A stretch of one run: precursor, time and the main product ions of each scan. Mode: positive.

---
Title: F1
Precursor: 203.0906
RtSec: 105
mass_to_charge: [101.061, 122.104, 127.078, 161.945, 178.979, 180.013, 183.015, 195.031, 203.090]
intensity: [43, 50, 38, 46, 43, 52, 18, 52, 100]

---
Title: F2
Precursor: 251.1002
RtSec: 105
mass_to_charge: [173.991, 177.099, 213.982, 251.103]
intensity: [43, 40, 43, 100]

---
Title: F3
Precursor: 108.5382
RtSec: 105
mass_to_charge: [87.005, 88.298, 97.517, 98.514, 105.016]
intensity: [43, 17, 41, 100, 44]

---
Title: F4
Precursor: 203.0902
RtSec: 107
mass_to_charge: [130.051, 134.978, 160.910, 180.018, 182.977, 183.098, 185.148, 187.006, 188.070, 203.089]
intensity: [58, 35, 39, 52, 11, 33, 37, 34, 100, 53]

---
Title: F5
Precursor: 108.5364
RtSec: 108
mass_to_charge: [87.003, 90.949, 99.997]
intensity: [100, 75, 36]

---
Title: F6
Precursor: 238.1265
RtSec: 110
mass_to_charge: [83.056, 95.052, 101.061, 103.011, 105.069, 111.043, 111.063, 117.093, 122.058, 129.056, 133.084, 177.107, 191.860, 203.091, 211.870, 219.204, 221.107, 221.151]
intensity: [15, 19, 21, 16, 17, 15, 17, 12, 10, 21, 18, 14, 14, 100, 11, 12, 26, 14]

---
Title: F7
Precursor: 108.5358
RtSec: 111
mass_to_charge: [87.006, 90.944, 97.515, 98.512, 98.665]
intensity: [41, 31, 100, 100, 11]

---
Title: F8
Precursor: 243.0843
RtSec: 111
mass_to_charge: [140.043, 207.140, 225.077, 227.124, 243.085]
intensity: [15, 18, 18, 16, 100]

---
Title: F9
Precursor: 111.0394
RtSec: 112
mass_to_charge: [88.024, 99.009, 106.031]
intensity: [100, 81, 81]

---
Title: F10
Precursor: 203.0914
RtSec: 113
mass_to_charge: [115.960, 117.976, 129.056, 142.095, 143.042, 144.915, 146.061, 167.091, 169.088, 177.003, 184.092, 186.971, 186.998, 187.096, 188.070, 203.090]
intensity: [42, 36, 44, 41, 35, 52, 27, 48, 37, 42, 53, 32, 36, 47, 39, 100]

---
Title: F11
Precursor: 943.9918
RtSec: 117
mass_to_charge: [396.023, 441.900, 469.994, 505.166, 537.835, 549.096, 591.110, 624.935, 636.086, 644.088, 655.428, 690.890, 738.858, 758.133, 781.674, 816.490, 835.113, 943.991]
intensity: [16, 9, 11, 14, 16, 15, 13, 10, 18, 20, 13, 12, 13, 17, 9, 9, 18, 100]

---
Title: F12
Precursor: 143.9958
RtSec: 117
mass_to_charge: [84.958, 103.041, 116.965, 116.983, 120.058, 126.998, 127.076, 143.992]
intensity: [100, 94, 77, 53, 70, 48, 83, 54]

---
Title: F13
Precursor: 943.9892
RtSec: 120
mass_to_charge: [247.031, 359.943, 445.157, 452.117, 535.232, 548.071, 578.897, 620.900, 627.078, 693.829, 735.382, 738.090, 751.970, 766.871, 767.047, 832.908, 858.809, 943.992]
intensity: [11, 13, 11, 11, 10, 16, 8, 9, 12, 13, 13, 10, 8, 16, 9, 17, 10, 100]

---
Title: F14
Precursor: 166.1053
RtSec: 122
mass_to_charge: [107.086, 108.906, 123.077, 131.071, 131.931, 147.050, 149.045, 149.096, 151.098]
intensity: [44, 25, 29, 67, 32, 81, 68, 100, 68]

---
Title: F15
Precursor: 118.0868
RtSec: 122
mass_to_charge: [81.072, 106.041, 118.089]
intensity: [24, 27, 100]

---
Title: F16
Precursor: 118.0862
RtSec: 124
mass_to_charge: [98.952, 118.087]
intensity: [34, 100]

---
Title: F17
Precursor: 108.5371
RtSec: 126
mass_to_charge: [90.948, 96.008, 98.512, 99.816]
intensity: [49, 61, 100, 23]

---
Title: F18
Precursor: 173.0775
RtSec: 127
mass_to_charge: [108.964, 109.067, 109.101, 113.069, 114.090, 134.026, 150.013, 173.076]
intensity: [31, 42, 43, 12, 43, 54, 39, 100]

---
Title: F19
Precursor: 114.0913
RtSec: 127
mass_to_charge: [114.091, 114.260]
intensity: [100, 10]

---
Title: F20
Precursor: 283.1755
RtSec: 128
mass_to_charge: [89.064, 107.073, 133.084, 141.090, 195.125, 202.984, 210.040, 223.086, 226.023, 230.184, 236.131, 245.194, 249.104, 249.157, 250.011, 264.017, 267.169, 275.262]
intensity: [41, 41, 100, 30, 36, 32, 4, 29, 39, 12, 25, 4, 15, 22, 25, 41, 33, 38]

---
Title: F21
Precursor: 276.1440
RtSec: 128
mass_to_charge: [99.047, 116.038, 134.040, 137.090, 147.076, 160.101, 162.039, 163.042, 205.099, 228.949, 229.082, 230.133, 240.123, 241.119, 257.146, 257.169, 257.912, 259.152]
intensity: [20, 20, 25, 21, 21, 28, 100, 21, 21, 22, 22, 25, 19, 24, 24, 20, 19, 19]

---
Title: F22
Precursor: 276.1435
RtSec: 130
mass_to_charge: [109.113, 116.032, 141.066, 156.167, 158.115, 159.079, 162.040, 168.110, 181.086, 195.100, 203.089, 209.073, 224.099, 224.138, 234.088, 241.192, 258.260, 276.143]
intensity: [51, 44, 40, 53, 50, 45, 100, 70, 51, 43, 44, 41, 41, 51, 46, 63, 47, 54]

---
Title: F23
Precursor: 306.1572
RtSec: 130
mass_to_charge: [109.063, 137.060, 138.062, 149.079, 169.044, 172.212, 174.132, 185.029, 205.014, 223.092, 228.072, 259.197, 262.085, 263.142, 277.065, 278.182, 285.134, 306.157]
intensity: [50, 50, 85, 72, 43, 47, 62, 42, 44, 63, 63, 77, 55, 60, 72, 69, 72, 100]

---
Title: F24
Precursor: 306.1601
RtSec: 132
mass_to_charge: [107.071, 139.062, 149.091, 181.030, 181.049, 195.006, 195.906, 221.071, 225.285, 227.151, 256.102, 264.075, 264.873, 265.145, 266.889, 290.898, 304.305, 306.158]
intensity: [52, 54, 62, 77, 47, 46, 68, 56, 51, 40, 51, 69, 44, 44, 52, 52, 67, 100]

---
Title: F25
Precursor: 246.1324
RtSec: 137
mass_to_charge: [86.021, 86.101, 101.063, 104.036, 114.052, 120.080, 123.081, 124.084, 125.034, 132.028, 132.109, 154.097, 177.114, 211.137, 213.076, 227.121, 229.931, 246.132]
intensity: [42, 98, 42, 50, 48, 46, 58, 48, 50, 100, 40, 60, 38, 46, 38, 43, 41, 84]

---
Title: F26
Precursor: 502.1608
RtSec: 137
mass_to_charge: [130.083, 137.059, 200.026, 208.077, 241.145, 257.111, 271.154, 275.044, 275.080, 299.142, 317.087, 324.145, 377.250, 388.068, 391.168, 445.199, 456.206, 502.158]
intensity: [33, 27, 25, 38, 35, 31, 30, 38, 32, 28, 27, 27, 31, 30, 26, 28, 35, 100]

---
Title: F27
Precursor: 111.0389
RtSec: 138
mass_to_charge: [87.010, 97.029, 97.082, 99.013]
intensity: [82, 100, 8, 58]

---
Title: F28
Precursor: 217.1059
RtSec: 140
mass_to_charge: [97.068, 125.094, 141.000, 143.106, 162.974, 163.083, 170.152, 177.944, 183.098, 199.091, 217.103]
intensity: [32, 13, 51, 29, 47, 45, 40, 57, 64, 58, 100]

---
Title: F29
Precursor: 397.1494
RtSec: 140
mass_to_charge: [116.071, 121.038, 139.050, 151.045, 155.103, 160.086, 167.068, 173.095, 184.072, 250.118, 309.123, 337.184, 338.057, 345.131, 349.115, 352.215, 379.179, 395.193]
intensity: [34, 31, 32, 36, 33, 38, 100, 44, 37, 30, 33, 31, 50, 33, 31, 34, 35, 35]

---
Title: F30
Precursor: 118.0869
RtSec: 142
mass_to_charge: [83.085, 118.089]
intensity: [15, 100]

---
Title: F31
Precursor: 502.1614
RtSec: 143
mass_to_charge: [114.058, 129.071, 175.138, 187.068, 218.052, 243.110, 289.072, 305.113, 308.145, 321.114, 334.113, 340.216, 361.007, 367.224, 420.184, 445.073, 467.168, 502.158]
intensity: [27, 27, 34, 20, 19, 22, 22, 21, 24, 31, 22, 21, 26, 21, 19, 21, 29, 100]

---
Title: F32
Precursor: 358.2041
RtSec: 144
mass_to_charge: [103.039, 137.062, 140.074, 143.114, 147.067, 163.071, 207.121, 221.136, 258.177, 265.135, 269.158, 284.215, 299.160, 301.005, 309.186, 318.934, 339.828, 341.184]
intensity: [63, 47, 45, 46, 45, 50, 50, 46, 50, 48, 50, 55, 42, 55, 42, 44, 60, 100]

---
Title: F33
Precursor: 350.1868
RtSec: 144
mass_to_charge: [136.089, 143.080, 182.086, 193.095, 202.059, 219.134, 221.077, 235.124, 291.049, 291.131, 295.171, 302.152, 328.159, 332.172, 333.184, 335.659, 348.220, 350.188]
intensity: [58, 52, 90, 54, 72, 64, 94, 77, 70, 58, 54, 71, 94, 80, 100, 61, 56, 58]

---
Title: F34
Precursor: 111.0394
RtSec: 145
mass_to_charge: [87.004, 88.023, 96.010, 97.033, 99.014, 99.118, 100.030]
intensity: [58, 99, 68, 81, 100, 22, 74]

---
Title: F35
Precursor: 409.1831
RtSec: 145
mass_to_charge: [121.082, 123.121, 125.067, 135.077, 155.108, 173.093, 195.109, 252.172, 258.113, 278.152, 289.272, 324.206, 355.203, 358.974, 390.202, 407.150, 407.206, 409.181]
intensity: [39, 31, 30, 27, 34, 45, 34, 52, 22, 29, 28, 24, 25, 26, 28, 43, 33, 100]

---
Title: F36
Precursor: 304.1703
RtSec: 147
mass_to_charge: [95.052, 113.058, 173.137, 176.100, 183.098, 189.124, 191.098, 205.091, 222.149, 236.962, 241.090, 245.101, 245.138, 249.116, 285.037, 285.280, 286.134, 286.162]
intensity: [41, 100, 42, 46, 50, 54, 37, 54, 36, 45, 39, 50, 52, 37, 62, 39, 47, 55]

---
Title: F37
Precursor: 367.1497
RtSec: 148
mass_to_charge: [121.038, 126.034, 127.078, 139.046, 175.133, 182.083, 203.106, 264.893, 275.258, 293.823, 302.162, 304.176, 326.027, 331.274, 348.183, 350.148, 365.168, 367.145]
intensity: [24, 39, 25, 34, 23, 35, 25, 32, 32, 34, 31, 27, 33, 23, 28, 27, 32, 100]

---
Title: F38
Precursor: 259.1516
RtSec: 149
mass_to_charge: [95.048, 100.038, 121.062, 122.108, 123.083, 132.111, 140.998, 146.045, 169.088, 207.132, 213.108, 214.144, 219.048, 225.108, 230.248, 241.114, 243.132, 244.121]
intensity: [52, 39, 33, 43, 42, 32, 40, 83, 32, 75, 48, 47, 58, 42, 35, 48, 100, 39]

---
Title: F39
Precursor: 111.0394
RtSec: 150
mass_to_charge: [79.021, 87.008, 96.012, 97.031, 102.033]
intensity: [61, 100, 49, 36, 37]

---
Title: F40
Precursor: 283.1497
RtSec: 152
mass_to_charge: [139.113, 153.126, 165.161, 173.079, 174.103, 178.124, 191.018, 203.117, 210.086, 223.207, 247.869, 255.113, 259.034, 263.235, 265.144, 267.042, 278.036, 283.149]
intensity: [35, 29, 20, 50, 34, 27, 36, 16, 13, 24, 9, 38, 31, 25, 42, 27, 16, 100]

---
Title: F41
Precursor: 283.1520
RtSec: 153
mass_to_charge: [105.081, 165.087, 167.204, 179.086, 180.037, 202.124, 203.191, 205.079, 206.888, 225.124, 227.079, 250.105, 255.056, 260.081, 265.110, 265.146, 277.029, 283.149]
intensity: [35, 16, 25, 22, 19, 23, 18, 30, 25, 17, 23, 21, 17, 22, 18, 27, 20, 100]

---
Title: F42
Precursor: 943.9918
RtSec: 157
mass_to_charge: [204.039, 211.070, 219.093, 263.081, 304.128, 423.122, 483.191, 549.138, 647.265, 666.170, 692.249, 700.406, 711.265, 717.716, 719.139, 754.617, 793.271, 835.860]
intensity: [72, 76, 88, 87, 62, 68, 68, 66, 65, 68, 93, 63, 68, 62, 69, 91, 68, 100]

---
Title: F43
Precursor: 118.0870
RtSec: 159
mass_to_charge: [98.954, 118.085]
intensity: [18, 100]

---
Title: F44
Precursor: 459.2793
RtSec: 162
mass_to_charge: [86.095, 87.042, 89.061, 90.061, 133.087, 134.088, 177.112, 197.077, 203.123, 231.020, 235.121, 260.078, 283.171, 364.001, 371.220, 397.242, 457.244, 459.282]
intensity: [22, 21, 76, 19, 76, 33, 71, 22, 22, 21, 20, 24, 50, 21, 35, 23, 20, 100]

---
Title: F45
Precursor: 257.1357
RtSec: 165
mass_to_charge: [144.045, 157.097, 163.114, 181.054, 195.028, 197.079, 239.121, 239.161, 249.063, 250.143, 251.122, 257.136]
intensity: [12, 14, 14, 13, 13, 12, 13, 12, 11, 13, 3, 100]

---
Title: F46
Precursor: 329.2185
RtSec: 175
mass_to_charge: [137.055, 149.055, 151.076, 155.106, 178.076, 190.079, 197.054, 207.077, 217.131, 227.106, 241.093, 268.727, 285.115, 286.068, 311.135, 313.144, 327.189, 329.217]
intensity: [21, 43, 21, 38, 29, 25, 21, 22, 23, 21, 22, 23, 22, 25, 42, 26, 24, 100]

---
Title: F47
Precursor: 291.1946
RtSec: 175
mass_to_charge: [89.059, 99.078, 111.974, 127.114, 133.083, 141.090, 144.078, 153.089, 159.102, 164.103, 181.049, 184.130, 195.122, 215.214, 273.042, 274.168, 275.168, 277.982]
intensity: [100, 51, 51, 50, 86, 53, 57, 83, 57, 78, 75, 52, 52, 56, 61, 61, 64, 49]

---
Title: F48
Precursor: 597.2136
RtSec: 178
mass_to_charge: [123.043, 140.041, 161.069, 178.103, 181.046, 183.063, 185.062, 237.117, 249.111, 250.118, 267.123, 281.106, 285.119, 293.132, 347.167, 351.166, 435.167, 462.229]
intensity: [36, 34, 41, 37, 40, 38, 40, 36, 100, 37, 63, 37, 33, 39, 35, 56, 37, 39]

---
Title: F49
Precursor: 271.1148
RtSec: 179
mass_to_charge: [99.043, 111.080, 122.104, 132.981, 207.064, 211.107, 217.134, 225.136, 230.993, 231.165, 237.103, 237.192, 241.111, 255.125, 271.112]
intensity: [27, 21, 20, 11, 20, 18, 21, 24, 13, 15, 15, 20, 27, 15, 100]

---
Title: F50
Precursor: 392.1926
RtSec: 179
mass_to_charge: [149.028, 151.088, 165.053, 177.091, 177.130, 183.028, 221.263, 241.040, 260.149, 261.156, 273.158, 281.107, 336.078, 347.148, 355.191, 355.251, 373.156, 392.193]
intensity: [16, 17, 16, 17, 23, 25, 21, 17, 100, 25, 17, 18, 18, 17, 17, 21, 16, 50]

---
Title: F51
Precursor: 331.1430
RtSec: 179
mass_to_charge: [88.078, 123.081, 128.053, 139.076, 149.060, 150.062, 173.064, 191.106, 217.084, 227.082, 237.036, 237.089, 249.094, 277.121, 278.126, 297.206, 306.149, 331.138]
intensity: [36, 35, 34, 33, 76, 31, 37, 35, 34, 35, 32, 43, 50, 100, 41, 34, 35, 34]

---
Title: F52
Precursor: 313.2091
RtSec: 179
mass_to_charge: [89.061, 124.080, 133.084, 134.089, 149.062, 157.067, 177.112, 183.085, 190.077, 217.137, 221.141, 223.127, 267.146, 284.141, 295.136, 296.185, 296.688, 307.184]
intensity: [58, 45, 56, 34, 37, 40, 38, 34, 39, 36, 51, 35, 40, 36, 45, 100, 34, 45]

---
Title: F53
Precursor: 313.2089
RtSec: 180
mass_to_charge: [89.061, 125.083, 133.088, 149.061, 152.099, 155.095, 177.112, 209.116, 219.075, 235.117, 265.164, 274.168, 296.182, 296.690, 296.716, 297.159, 297.183, 305.186]
intensity: [92, 40, 77, 37, 37, 45, 43, 38, 41, 35, 69, 37, 100, 53, 45, 42, 38, 38]

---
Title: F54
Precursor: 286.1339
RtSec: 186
mass_to_charge: [101.059, 103.077, 135.126, 145.099, 149.094, 165.118, 165.949, 169.085, 171.105, 183.074, 187.044, 233.116, 245.951, 251.128, 252.131, 268.105, 268.203, 269.143]
intensity: [38, 32, 28, 24, 32, 45, 22, 30, 30, 28, 4, 38, 35, 20, 36, 36, 41, 100]

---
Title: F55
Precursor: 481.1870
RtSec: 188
mass_to_charge: [97.027, 137.061, 138.064, 153.054, 161.055, 167.071, 265.091, 270.062, 281.107, 285.109, 291.120, 309.158, 315.086, 315.121, 317.125, 401.133, 403.223, 479.230]
intensity: [50, 100, 42, 37, 46, 44, 79, 37, 42, 66, 39, 40, 37, 84, 38, 51, 44, 42]

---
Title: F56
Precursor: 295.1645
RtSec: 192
mass_to_charge: [97.102, 131.082, 167.152, 181.051, 191.106, 197.909, 209.153, 221.112, 233.146, 234.076, 235.017, 243.140, 248.182, 277.194, 277.734, 278.185, 279.114, 292.999]
intensity: [98, 65, 83, 80, 80, 9, 80, 100, 76, 70, 70, 50, 91, 76, 39, 83, 83, 32]

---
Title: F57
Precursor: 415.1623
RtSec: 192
mass_to_charge: [152.018, 159.089, 165.023, 209.048, 214.139, 227.062, 227.080, 229.112, 245.068, 249.132, 257.105, 263.077, 264.081, 277.065, 377.234, 379.248, 413.239, 415.163]
intensity: [25, 20, 20, 23, 18, 56, 39, 21, 54, 19, 18, 67, 18, 22, 18, 19, 19, 100]

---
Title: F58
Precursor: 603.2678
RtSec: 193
mass_to_charge: [145.082, 153.010, 167.071, 181.057, 185.046, 193.098, 201.062, 211.072, 212.099, 215.074, 226.148, 245.069, 306.142, 311.178, 341.192, 415.155, 415.272, 433.172]
intensity: [86, 81, 82, 75, 81, 72, 82, 73, 84, 72, 75, 77, 86, 80, 77, 100, 72, 91]

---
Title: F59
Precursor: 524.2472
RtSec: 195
mass_to_charge: [92.064, 127.042, 132.047, 141.069, 155.031, 163.073, 165.050, 181.051, 221.101, 223.118, 228.084, 321.164, 331.153, 332.166, 344.109, 379.152, 405.731, 503.238]
intensity: [41, 45, 43, 43, 39, 43, 45, 43, 44, 44, 43, 42, 100, 40, 42, 43, 50, 43]

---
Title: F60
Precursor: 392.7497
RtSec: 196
mass_to_charge: [89.058, 145.094, 177.113, 181.017, 194.981, 199.122, 221.133, 243.150, 252.185, 291.073, 292.115, 323.176, 341.075, 341.207, 357.178, 360.132, 384.236, 391.172]
intensity: [79, 100, 79, 79, 94, 87, 82, 86, 92, 92, 90, 80, 82, 84, 89, 84, 87, 83]

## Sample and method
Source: Homo sapiens
Instrument: maXis
Material: skin swab, Arm
Method: C18 positive ESI, maXis Q-TOF
Clinical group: healthy
Time: week 5.5
Treatment: common beauty products applied
Study: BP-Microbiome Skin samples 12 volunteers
